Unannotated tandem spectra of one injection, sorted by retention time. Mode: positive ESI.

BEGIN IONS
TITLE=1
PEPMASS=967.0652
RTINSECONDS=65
922.005 100
923.010 32
625.004 13
736.471 12
727.457 12
227.089 12
922.114 11
170.051 10
612.126 10
169.059 10
326.132 10
907.109 10
205.096 9
381.010 9
924.008 9
205.045 9
633.786 9
347.289 8
END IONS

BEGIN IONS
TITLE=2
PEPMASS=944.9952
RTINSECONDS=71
944.988 100
488.175 72
290.158 67
613.090 60
225.119 56
683.950 55
243.134 53
721.278 51
781.821 51
929.094 51
728.713 50
681.000 49
359.127 45
432.178 45
738.442 45
851.107 43
544.155 42
705.130 41
END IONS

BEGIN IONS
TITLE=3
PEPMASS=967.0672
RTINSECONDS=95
922.004 100
923.015 21
592.224 11
731.909 11
924.003 9
920.033 9
922.169 8
562.729 8
630.064 8
924.114 8
523.953 8
631.102 8
740.052 7
828.686 7
469.067 7
697.145 7
921.227 7
944.016 7
END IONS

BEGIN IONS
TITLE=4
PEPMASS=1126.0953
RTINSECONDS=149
205.098 100
188.071 45
922.006 28
147.064 24
189.077 21
207.099 20
943.977 12
922.999 10
244.059 10
805.718 9
878.871 9
922.124 9
188.104 9
146.063 8
130.068 8
878.806 8
201.074 7
861.030 7
END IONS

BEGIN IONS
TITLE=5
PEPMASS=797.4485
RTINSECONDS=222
471.254 100
325.186 32
472.258 28
797.448 26
212.105 23
651.376 22
214.119 20
584.322 17
413.231 15
652.381 14
473.262 13
623.380 13
538.305 12
357.141 12
319.972 12
735.376 11
79.957 11
114.114 11
END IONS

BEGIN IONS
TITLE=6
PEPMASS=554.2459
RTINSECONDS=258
554.242 100
536.239 44
229.153 35
86.103 35
148.007 22
211.142 22
518.223 21
206.165 20
159.092 20
199.114 20
126.033 20
241.071 20
416.122 20
113.061 19
347.188 19
478.334 19
129.102 18
149.139 18
END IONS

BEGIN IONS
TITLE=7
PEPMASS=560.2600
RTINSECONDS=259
560.263 100
149.062 26
136.073 25
86.102 24
185.168 21
116.073 19
558.247 19
245.190 16
248.107 16
263.140 16
304.151 16
213.160 15
293.121 15
216.059 14
448.705 14
243.129 14
544.252 14
130.054 14
END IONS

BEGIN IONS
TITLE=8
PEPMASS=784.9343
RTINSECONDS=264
480.278 100
538.275 92
539.282 47
481.276 38
556.236 28
516.298 26
463.273 25
517.300 23
271.058 23
480.342 23
498.291 22
520.259 20
483.271 18
518.304 16
504.757 16
159.095 15
437.271 15
536.257 14
END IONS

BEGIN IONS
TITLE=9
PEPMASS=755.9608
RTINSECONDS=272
755.958 100
656.384 25
478.263 24
250.101 23
592.307 22
249.178 21
328.181 21
633.311 20
188.153 19
368.282 19
136.085 19
231.187 19
172.073 18
245.147 18
528.682 18
201.124 18
273.126 18
368.229 18
END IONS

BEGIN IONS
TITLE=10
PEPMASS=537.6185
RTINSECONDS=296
201.125 100
129.106 35
136.080 31
229.120 28
380.149 23
518.292 21
279.096 19
175.123 18
189.082 17
202.131 17
217.080 16
381.143 15
322.191 14
159.095 14
277.162 13
521.167 13
519.289 13
197.133 13
END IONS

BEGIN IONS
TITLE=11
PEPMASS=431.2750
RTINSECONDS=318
431.277 100
429.258 27
355.255 18
193.123 13
133.073 11
92.051 9
279.197 9
355.299 9
131.084 9
109.108 8
242.137 8
187.148 8
255.209 8
295.238 8
133.106 8
209.158 8
159.119 8
331.256 8
END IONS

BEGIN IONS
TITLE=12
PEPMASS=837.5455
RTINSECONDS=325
429.262 100
430.264 19
431.272 19
432.274 6
408.282 3
242.143 3
448.270 2
235.127 2
329.696 2
626.278 2
170.100 2
187.110 2
205.106 2
447.271 2
431.075 2
293.145 2
427.233 2
179.830 2
END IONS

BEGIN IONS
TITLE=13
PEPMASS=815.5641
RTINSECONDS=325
389.268 100
371.258 71
407.278 66
353.246 50
408.284 34
390.267 29
373.273 21
356.263 18
354.253 18
335.240 14
372.264 14
409.283 14
355.259 14
181.101 13
354.292 12
337.257 11
253.198 10
249.197 10
END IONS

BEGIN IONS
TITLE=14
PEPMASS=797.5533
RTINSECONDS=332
373.273 100
355.262 74
374.276 37
356.265 23
389.266 19
390.267 9
371.261 9
353.248 8
391.283 7
245.153 6
373.356 6
357.262 5
319.243 5
375.279 5
231.175 3
223.175 3
221.155 3
338.252 3
END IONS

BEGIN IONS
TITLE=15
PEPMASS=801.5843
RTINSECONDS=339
355.262 100
373.272 81
356.276 38
390.265 29
442.381 25
357.271 22
423.360 20
157.093 16
337.255 16
374.279 16
301.128 16
131.072 15
245.154 15
565.288 15
351.309 15
184.076 15
260.163 14
325.217 14
END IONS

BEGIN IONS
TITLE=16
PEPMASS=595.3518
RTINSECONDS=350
180.103 100
303.171 46
188.070 33
181.109 26
219.106 20
542.345 16
154.056 16
468.246 15
304.173 14
171.133 13
136.082 13
84.083 12
377.124 12
305.191 12
157.093 12
212.075 12
189.070 11
319.239 11
END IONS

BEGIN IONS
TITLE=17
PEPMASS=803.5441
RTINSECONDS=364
413.266 100
184.073 38
414.264 29
374.277 23
201.046 18
288.883 17
392.310 15
242.125 15
375.283 14
110.077 14
329.995 14
293.166 14
383.692 14
561.109 14
374.250 13
181.091 13
181.158 13
620.823 13
END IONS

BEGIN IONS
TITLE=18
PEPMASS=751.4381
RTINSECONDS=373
437.192 100
438.194 37
439.204 10
129.102 9
575.185 6
123.016 5
436.877 5
337.109 5
241.077 5
335.217 5
338.241 5
224.902 5
475.296 5
631.327 5
213.089 5
300.984 5
412.146 5
187.107 5
END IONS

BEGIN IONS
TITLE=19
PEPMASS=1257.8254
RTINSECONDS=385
473.240 100
865.528 40
474.243 31
475.237 31
866.532 20
867.538 16
829.555 8
868.527 6
473.312 5
830.564 4
476.238 4
478.247 3
869.535 3
437.256 2
807.571 2
865.434 2
846.225 2
261.154 2
END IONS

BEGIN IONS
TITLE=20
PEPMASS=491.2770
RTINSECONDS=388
184.075 100
104.110 32
121.104 23
357.272 22
258.112 14
125.004 13
185.079 11
380.854 11
132.100 11
192.072 11
218.118 11
89.005 10
476.296 10
311.254 10
355.264 10
357.340 10
375.084 10
422.272 10
END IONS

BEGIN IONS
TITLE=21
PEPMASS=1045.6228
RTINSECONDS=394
568.336 100
184.076 97
544.336 66
566.323 48
545.343 38
567.332 37
542.319 36
569.345 32
590.323 22
521.337 21
566.403 18
583.290 17
520.338 16
546.353 13
183.988 11
104.115 10
531.243 10
570.337 10
END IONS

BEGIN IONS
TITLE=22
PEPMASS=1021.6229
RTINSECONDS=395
544.338 100
545.343 55
184.076 42
520.337 26
542.320 25
543.329 12
548.270 9
546.338 8
521.334 8
547.351 8
496.330 7
570.271 7
104.113 6
500.279 6
546.681 6
438.280 6
479.218 6
365.891 6
END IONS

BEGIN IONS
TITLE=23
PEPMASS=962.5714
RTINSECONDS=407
454.292 100
313.275 49
455.294 30
436.281 25
314.275 13
437.280 11
282.274 7
456.297 6
393.241 5
225.012 4
518.324 4
315.278 3
504.287 3
181.205 3
411.936 3
264.806 3
216.062 3
269.916 3
END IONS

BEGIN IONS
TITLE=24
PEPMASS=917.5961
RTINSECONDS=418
480.304 100
482.361 61
481.311 51
438.299 51
482.254 36
339.290 35
104.111 32
544.331 31
439.298 21
461.414 20
545.344 19
459.247 16
485.264 16
341.923 15
480.369 15
586.183 15
522.358 15
628.438 15
END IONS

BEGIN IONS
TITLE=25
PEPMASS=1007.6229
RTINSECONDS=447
524.368 100
482.323 88
526.288 79
525.372 31
527.285 22
464.313 21
341.303 18
526.373 16
504.304 15
484.333 13
342.310 11
483.325 11
421.269 9
504.266 9
310.313 8
546.350 8
504.394 7
505.309 7
END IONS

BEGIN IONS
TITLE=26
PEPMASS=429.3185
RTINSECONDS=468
429.317 100
165.093 36
324.327 19
121.103 14
329.196 14
134.063 13
143.989 13
230.957 12
81.072 12
147.117 11
371.206 11
112.091 11
86.102 11
213.092 10
95.091 10
98.074 10
411.057 10
166.098 10
END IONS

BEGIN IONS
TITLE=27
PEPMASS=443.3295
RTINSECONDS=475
443.335 100
242.060 18
315.282 18
79.061 16
121.068 16
209.267 16
315.193 16
389.299 15
146.883 14
169.031 14
282.178 14
441.292 13
182.014 13
327.184 13
317.322 13
165.057 12
114.071 12
123.124 12
END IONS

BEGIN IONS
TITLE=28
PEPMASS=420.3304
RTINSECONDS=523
171.141 100
172.143 52
397.908 14
84.907 14
101.071 14
321.141 14
140.072 13
162.090 13
165.090 13
396.118 13
171.179 12
300.821 12
237.106 11
155.057 11
98.987 11
124.937 11
307.213 11
225.164 10
END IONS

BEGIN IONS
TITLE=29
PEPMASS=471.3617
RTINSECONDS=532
471.360 100
251.057 20
165.059 19
380.754 18
142.953 17
169.034 16
113.003 15
135.118 15
392.857 15
269.092 14
358.777 14
319.859 14
134.981 14
359.252 14
121.018 13
231.209 12
95.095 12
341.308 12
END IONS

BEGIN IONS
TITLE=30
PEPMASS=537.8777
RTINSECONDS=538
117.095 100
535.317 89
203.128 85
190.184 83
361.127 83
463.248 77
289.257 76
447.347 76
475.393 76
124.055 74
136.054 73
177.116 70
267.156 70
284.272 70
380.215 70
309.193 69
343.263 69
184.890 67
END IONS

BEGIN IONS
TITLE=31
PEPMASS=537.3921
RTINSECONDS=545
537.395 100
535.321 18
149.102 16
111.012 16
107.091 15
105.080 15
139.081 15
195.126 14
518.272 14
490.286 14
282.168 14
253.154 13
235.142 13
381.056 13
176.073 13
277.145 13
111.121 12
160.052 12
END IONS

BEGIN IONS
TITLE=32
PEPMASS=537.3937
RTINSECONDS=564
537.394 100
535.313 8
149.846 7
534.866 7
215.186 7
144.111 7
117.076 6
338.148 6
371.161 6
227.095 6
411.307 6
257.180 6
369.198 6
491.365 6
259.173 6
185.120 6
190.994 6
357.149 6
END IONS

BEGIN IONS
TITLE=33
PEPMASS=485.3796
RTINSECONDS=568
485.380 100
277.228 15
80.981 14
91.060 14
471.326 14
170.095 14
86.105 13
347.329 13
242.845 12
369.309 12
367.173 12
68.066 11
313.280 11
299.220 11
161.127 11
307.255 11
255.087 11
184.890 10
END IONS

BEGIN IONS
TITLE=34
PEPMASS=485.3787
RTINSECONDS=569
485.380 100
324.304 22
483.351 15
237.158 14
253.255 14
105.074 12
142.073 12
346.315 12
332.314 11
223.993 11
110.077 11
481.710 11
380.443 11
121.104 11
384.155 10
259.138 10
207.025 10
97.104 10
END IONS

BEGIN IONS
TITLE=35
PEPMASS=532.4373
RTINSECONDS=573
143.019 100
89.010 31
115.025 22
225.872 17
87.032 17
329.218 15
122.114 14
133.031 14
145.010 14
333.242 14
470.442 14
302.223 14
105.005 14
106.007 14
437.064 14
44.966 13
265.108 13
441.351 13
END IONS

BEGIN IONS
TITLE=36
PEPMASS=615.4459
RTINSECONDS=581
615.447 100
45.961 9
613.320 9
612.401 9
241.235 9
122.068 9
173.943 9
476.393 8
127.113 8
193.986 8
245.181 8
507.284 8
117.065 8
331.169 8
177.114 7
224.985 7
307.157 7
369.134 7
END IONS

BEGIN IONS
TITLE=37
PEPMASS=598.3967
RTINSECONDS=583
537.391 100
598.395 81
539.401 39
595.368 29
538.393 24
537.227 24
254.135 23
299.737 22
596.375 21
303.229 19
300.208 19
322.274 19
133.091 18
424.305 18
278.988 18
351.171 18
167.109 18
253.230 18
END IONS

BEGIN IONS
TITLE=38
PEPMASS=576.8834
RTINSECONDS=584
576.887 100
143.020 63
409.258 44
161.034 43
421.247 40
559.467 40
271.247 38
574.032 38
111.939 37
297.021 36
300.704 36
488.224 36
364.053 34
306.148 34
403.240 33
188.109 33
450.286 32
533.538 32
END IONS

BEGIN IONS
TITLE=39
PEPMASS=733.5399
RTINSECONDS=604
733.543 100
184.074 30
157.128 9
107.058 9
423.249 9
338.214 9
226.254 8
549.516 8
449.190 8
449.089 8
206.119 7
216.129 7
365.921 7
451.240 7
369.172 7
233.179 7
379.293 6
473.214 6
END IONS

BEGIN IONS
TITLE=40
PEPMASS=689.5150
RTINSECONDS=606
689.513 100
687.542 11
632.449 10
132.107 9
178.139 8
401.143 8
175.048 7
363.200 7
73.033 7
184.082 7
516.373 7
206.108 7
365.153 7
595.446 7
112.856 6
319.212 6
603.105 6
262.119 6
END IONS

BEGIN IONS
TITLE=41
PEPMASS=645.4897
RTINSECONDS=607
645.488 100
643.422 20
309.069 14
374.877 12
363.298 12
99.047 11
509.413 11
233.192 11
239.149 11
191.129 10
193.154 10
643.537 10
91.053 10
379.130 10
555.782 10
614.499 10
141.090 10
118.956 10
END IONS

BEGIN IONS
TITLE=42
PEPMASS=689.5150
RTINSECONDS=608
689.513 100
687.458 22
133.089 13
520.945 13
520.317 12
687.497 12
238.148 12
203.077 12
375.287 11
445.389 11
259.160 10
282.158 10
344.206 10
492.140 10
421.214 10
632.452 10
265.253 10
293.206 10
END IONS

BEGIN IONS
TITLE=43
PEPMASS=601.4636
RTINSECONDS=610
601.464 100
599.500 12
329.306 9
355.779 8
470.287 8
166.100 8
347.215 8
432.313 8
483.290 7
416.954 7
131.038 7
352.786 7
373.201 7
397.072 7
427.278 7
535.399 7
536.361 7
133.087 7
END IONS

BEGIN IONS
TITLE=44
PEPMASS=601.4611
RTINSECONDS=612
601.465 100
433.354 22
164.934 17
324.243 16
119.091 16
324.923 15
511.249 15
115.041 15
556.522 15
227.167 14
598.554 14
277.188 14
282.315 14
304.147 13
435.374 13
235.020 13
509.426 13
590.576 13
END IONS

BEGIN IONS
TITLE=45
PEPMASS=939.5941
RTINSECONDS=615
939.593 100
638.300 18
529.306 11
471.238 9
528.306 9
694.366 8
924.857 6
241.145 6
584.369 6
935.652 6
637.299 6
365.184 6
695.377 6
638.384 5
472.244 5
643.432 5
662.449 5
732.420 5
END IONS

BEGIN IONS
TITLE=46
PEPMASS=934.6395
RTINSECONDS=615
527.297 100
581.239 60
693.365 57
415.173 52
637.299 44
582.244 44
638.305 41
471.235 39
749.423 39
694.365 36
731.415 34
619.290 28
528.305 27
695.372 27
750.428 26
583.372 24
563.227 23
934.629 19
END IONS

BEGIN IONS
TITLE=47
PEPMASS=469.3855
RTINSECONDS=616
469.385 100
177.114 3
270.238 3
285.306 3
111.097 3
155.010 3
101.079 3
380.319 3
382.214 3
466.527 3
467.351 3
368.702 3
108.035 2
463.000 2
109.112 2
331.188 2
257.103 2
189.095 2
END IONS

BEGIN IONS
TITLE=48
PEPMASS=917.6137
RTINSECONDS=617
638.303 100
527.297 81
693.361 80
731.434 77
415.170 70
471.232 70
621.298 68
528.300 62
637.297 51
538.776 46
730.018 44
185.133 42
199.119 42
563.228 42
472.238 41
582.239 40
675.360 40
368.019 39
END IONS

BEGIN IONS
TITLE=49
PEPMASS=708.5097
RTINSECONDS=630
663.451 100
607.389 79
551.328 68
608.396 40
664.458 39
495.266 29
496.264 19
552.330 18
439.204 12
440.199 11
553.340 10
706.495 9
665.454 9
497.269 6
379.150 6
607.499 6
609.397 6
606.669 6
END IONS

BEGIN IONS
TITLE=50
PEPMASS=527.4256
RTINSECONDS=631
527.425 100
525.620 14
320.869 13
203.145 12
436.453 12
525.282 12
170.064 12
121.071 12
82.949 12
456.746 12
281.134 12
89.065 11
107.971 11
132.105 11
459.307 11
525.474 11
107.056 11
148.986 11
END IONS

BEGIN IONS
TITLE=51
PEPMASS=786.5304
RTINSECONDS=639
124.091 100
125.095 62
184.078 29
203.124 29
87.052 15
139.076 14
410.304 13
126.095 13
206.142 13
125.071 12
206.119 12
367.284 12
206.082 12
279.198 11
185.076 11
523.394 11
454.231 11
777.503 11
END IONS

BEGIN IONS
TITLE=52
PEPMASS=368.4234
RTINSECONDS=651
368.423 100
324.324 22
183.067 17
210.088 17
176.070 16
140.074 14
178.136 14
326.351 14
241.044 13
325.328 13
161.989 12
183.194 12
106.077 12
112.116 12
349.311 11
332.205 11
289.109 11
303.212 11
END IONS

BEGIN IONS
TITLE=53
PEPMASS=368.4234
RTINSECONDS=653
368.425 100
324.320 15
366.305 14
97.104 11
190.113 11
247.803 11
218.077 10
271.178 10
133.089 10
183.188 10
347.222 10
291.262 9
195.034 9
145.101 9
241.207 9
332.198 9
366.119 9
173.063 8
END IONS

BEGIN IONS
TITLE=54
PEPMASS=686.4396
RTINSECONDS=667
261.170 100
686.438 89
371.164 82
229.149 78
378.260 69
165.095 68
347.278 66
445.413 62
179.122 61
255.151 61
683.448 60
321.097 59
505.357 59
531.364 59
567.423 59
315.191 58
383.213 58
515.290 58
END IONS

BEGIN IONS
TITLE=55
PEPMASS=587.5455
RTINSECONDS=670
587.546 100
585.505 21
206.945 14
225.056 13
245.115 13
205.056 13
140.908 13
234.177 13
237.107 13
113.063 13
78.976 12
109.064 12
218.914 11
455.175 11
464.356 11
519.240 11
233.119 11
278.298 11
END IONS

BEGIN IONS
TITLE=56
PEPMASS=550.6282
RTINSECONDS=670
550.623 100
313.180 44
313.076 13
217.048 13
347.922 12
345.014 12
367.207 12
548.366 11
491.364 11
374.153 11
405.290 11
296.324 10
501.435 10
225.006 10
260.092 10
183.188 10
189.065 10
291.225 10
END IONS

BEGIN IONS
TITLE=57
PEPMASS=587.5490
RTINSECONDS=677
587.549 100
583.881 11
361.191 10
305.251 10
123.120 10
133.092 9
216.940 9
303.147 9
249.175 9
419.101 9
233.171 9
331.217 9
440.024 9
186.136 9
585.510 9
158.965 8
175.033 8
177.064 8
END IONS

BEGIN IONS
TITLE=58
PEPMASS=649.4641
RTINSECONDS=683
649.458 100
647.439 45
589.454 20
343.226 19
481.344 18
218.051 18
425.227 17
188.041 16
201.057 16
255.087 16
338.167 15
213.077 15
253.075 14
297.004 14
319.177 14
223.173 14
538.357 14
592.762 14
END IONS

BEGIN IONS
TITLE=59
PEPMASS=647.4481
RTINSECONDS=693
647.440 100
535.318 24
645.485 24
393.236 23
373.201 23
205.025 22
359.030 21
125.091 20
601.437 20
216.928 19
277.208 19
475.302 19
372.253 18
178.997 18
345.247 18
120.990 18
581.261 18
158.970 17
END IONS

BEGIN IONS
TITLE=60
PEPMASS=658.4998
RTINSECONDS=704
658.500 100
656.491 17
546.376 16
247.206 16
343.212 15
621.358 12
351.182 11
239.051 11
279.238 11
183.218 10
329.057 10
158.971 10
326.898 10
655.505 10
225.076 10
243.104 10
358.232 10
544.345 10
END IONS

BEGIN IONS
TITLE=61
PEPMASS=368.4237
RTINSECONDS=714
368.425 100
324.327 22
183.188 16
98.117 12
366.244 12
250.070 10
102.094 10
173.060 10
336.071 10
299.152 9
199.072 9
135.048 9
175.146 9
203.179 9
283.150 9
203.142 8
164.113 8
177.172 8
END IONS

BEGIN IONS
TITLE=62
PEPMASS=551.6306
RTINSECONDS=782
551.630 100
298.355 36
96.930 30
233.244 26
354.053 24
481.261 23
134.072 23
199.075 23
231.104 23
151.151 22
173.024 21
246.902 21
177.093 21
380.312 21
277.109 21
133.103 20
222.864 20
182.895 20
END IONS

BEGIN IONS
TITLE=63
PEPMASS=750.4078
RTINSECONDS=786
709.380 100
710.387 59
711.384 52
712.383 17
216.924 13
387.216 12
750.409 10
130.942 9
226.953 9
420.322 9
216.987 9
434.865 9
640.954 9
492.331 9
360.738 8
162.997 8
158.970 8
237.146 8
END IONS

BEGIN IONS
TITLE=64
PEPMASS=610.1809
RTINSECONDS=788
355.072 100
221.084 50
282.320 44
149.048 35
301.062 31
357.069 29
356.072 29
240.091 28
608.672 27
299.062 26
418.985 26
355.126 26
96.926 23
283.048 20
167.058 20
287.162 20
239.096 20
283.322 19
END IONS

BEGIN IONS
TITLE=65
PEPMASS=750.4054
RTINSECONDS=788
709.377 100
711.375 44
710.381 29
712.377 17
163.114 9
693.361 8
138.130 6
713.383 6
712.518 6
126.891 6
188.115 6
268.090 6
373.239 6
115.084 6
481.266 6
186.893 5
252.894 5
372.172 5
END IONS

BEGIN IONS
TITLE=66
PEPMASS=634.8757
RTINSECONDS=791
226.953 100
158.966 42
90.981 22
365.234 15
218.921 14
232.901 14
295.008 13
366.880 13
227.959 13
177.117 13
224.013 13
242.942 13
499.338 13
294.945 12
600.312 12
193.055 12
362.940 12
388.148 12
END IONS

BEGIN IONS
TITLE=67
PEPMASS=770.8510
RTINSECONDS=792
226.953 100
158.966 29
430.905 22
362.923 20
294.945 19
200.951 12
400.375 12
526.395 12
498.125 12
381.926 12
123.122 11
185.139 11
381.970 11
184.078 11
218.923 11
332.300 11
289.014 11
119.982 11
END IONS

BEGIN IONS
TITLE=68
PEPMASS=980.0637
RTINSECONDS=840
922.003 100
923.195 19
368.977 16
786.480 15
505.754 14
599.707 14
802.848 14
862.523 14
923.007 14
759.061 13
167.070 13
785.209 13
914.115 12
426.917 12
624.607 11
307.219 11
799.730 11
912.859 11
END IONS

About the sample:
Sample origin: Mus musculus
Acquired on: maXis
Genotype: specific pathogen free
Sex: female
Health: healthy
Method: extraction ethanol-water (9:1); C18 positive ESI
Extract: ethanol-water (9:1)
Study: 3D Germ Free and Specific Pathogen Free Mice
